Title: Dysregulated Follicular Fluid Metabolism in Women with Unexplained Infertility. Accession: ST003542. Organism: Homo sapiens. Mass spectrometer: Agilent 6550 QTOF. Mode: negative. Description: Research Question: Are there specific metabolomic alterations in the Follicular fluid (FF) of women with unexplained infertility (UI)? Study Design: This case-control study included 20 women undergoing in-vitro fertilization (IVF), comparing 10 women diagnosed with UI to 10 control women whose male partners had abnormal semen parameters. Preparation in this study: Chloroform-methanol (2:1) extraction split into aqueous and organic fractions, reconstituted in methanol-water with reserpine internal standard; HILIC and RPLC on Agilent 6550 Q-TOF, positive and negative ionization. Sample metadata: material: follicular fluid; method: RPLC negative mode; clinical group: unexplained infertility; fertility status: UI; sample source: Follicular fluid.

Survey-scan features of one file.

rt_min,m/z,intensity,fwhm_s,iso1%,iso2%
21.12,218.930,5.6e2,25,-,-
21.12,268.912,4.3e2,29,-,-
21.12,274.991,3.6e2,14,-,-
21.14,136.862,8.1e2,69,-,-
21.14,264.987,4.6e2,32,-,-
21.14,154.991,4.3e2,19,-,-
21.15,232.925,1.0e3,19,-,-
21.15,133.886,5.4e2,21,-,-
21.15,198.999,3.4e2,11,-,-
21.15,146.987,3.4e2,13,-,-
21.19,112.905,4.3e2,55,-,-
21.19,286.911,3.4e2,8,-,-
21.21,260.786,5.8e2,22,-,-
21.21,170.987,5.6e2,46,-,-
21.21,317.001,5.2e2,11,-,-
21.21,158.950,4.6e2,25,-,-
21.22,348.886,7.4e2,99,-,-
21.22,180.984,4.5e2,12,-,-
21.22,254.771,3.4e2,8,-,-
21.24,332.916,5.5e2,32,-,-
21.24,170.943,3.8e2,13,-,-
21.24,204.823,2.4e2,8,-,-
21.26,155.907,5.9e2,10,-,-
21.26,242.988,5.6e2,18,-,-
21.26,224.997,4.0e2,8,-,-
21.27,194.925,6.3e2,10,-,-
21.29,154.993,4.6e2,16,-,-
21.31,134.916,7.7e2,95,-,-
21.31,135.894,5.9e2,35,-,-
21.31,179.842,5.4e2,6,-,-
21.31,256.820,5.0e2,13,-,-
21.31,218.925,4.0e2,10,-,-
21.32,176.917,5.3e2,25,-,-
21.32,310.881,4.8e2,75,-,-
21.32,256.766,4.5e2,27,-,-
21.32,316.878,4.2e2,10,-,-
21.32,313.878,3.3e2,12,-,-
21.32,182.953,3.3e2,7,-,-
21.34,228.990,4.8e2,32,-,-
21.40,190.889,4.9e2,55,-,-
21.40,266.989,3.9e2,7,-,-
21.42,157.906,6.1e2,62,-,-
21.42,276.991,3.3e2,11,-,-
21.42,152.978,3.2e2,13,-,-
21.44,270.904,8.4e2,11,-,-
21.44,210.927,5.7e2,13,-,-
21.44,184.949,3.3e2,40,-,-
21.45,218.987,3.9e2,22,-,-
21.47,232.922,1.2e3,13,-,-
21.47,220.982,6.1e2,9,-,-
21.47,144.946,5.3e2,9,-,-
21.47,258.919,3.8e2,11,-,-
21.47,377.085,3.4e2,9,-,-
21.49,208.902,9.4e2,25,-,-
21.49,110.905,5.4e2,21,-,-
21.52,150.882,7.0e2,8,-,-
21.52,170.946,3.5e2,27,-,-
21.54,230.903,7.0e2,31,-,-
21.54,217.850,5.4e2,8,-,-
21.57,171.018,4.5e2,16,-,-
21.57,168.946,3.9e2,13,-,-
21.57,310.913,3.3e2,17,-,-
21.61,204.824,5.0e2,31,-,-
21.62,126.903,4.7e2,30,-,-
21.62,125.872,4.0e2,28,-,-
21.62,311.882,3.4e2,15,-,-
21.64,230.985,5.5e2,28,-,-
21.64,115.919,4.0e2,17,-,-
21.67,332.918,6.4e2,74,-,-
21.67,256.821,5.8e2,21,-,-
21.67,163.000,4.9e2,57,-,-
21.67,260.784,4.5e2,9,-,-
21.67,168.950,4.2e2,13,-,-
21.69,332.913,3.7e2,7,-,-
21.69,182.953,3.5e2,5,-,-
21.69,218.991,3.0e2,8,-,-
21.71,216.990,6.2e2,12,-,-
21.71,313.879,4.1e2,8,-,-
21.72,173.841,7.5e2,14,-,-
21.72,192.987,4.3e2,21,-,-
21.72,264.991,3.7e2,9,-,-
21.72,268.793,3.6e2,12,-,-
21.72,276.987,3.4e2,7,-,-
21.76,138.920,6.8e2,108,-,-
21.76,264.779,5.5e2,46,-,-
21.76,128.034,3.9e2,6,-,-
21.77,158.950,5.3e2,27,-,-
21.77,254.985,5.2e2,14,-,-
21.79,134.866,1.5e3,66,-,-
21.79,180.987,6.6e2,33,-,-
21.79,200.920,4.3e2,16,-,-
21.79,176.917,4.1e2,9,-,-
21.81,177.843,5.4e2,30,-,-
21.81,126.903,4.7e2,16,-,-
21.82,220.926,5.6e2,13,-,-
21.84,234.931,1.2e3,24,-,-
21.84,230.899,4.8e2,10,-,-
21.84,258.817,4.5e2,11,-,-
21.84,186.998,2.9e2,13,-,-
21.86,266.794,3.2e2,13,-,-
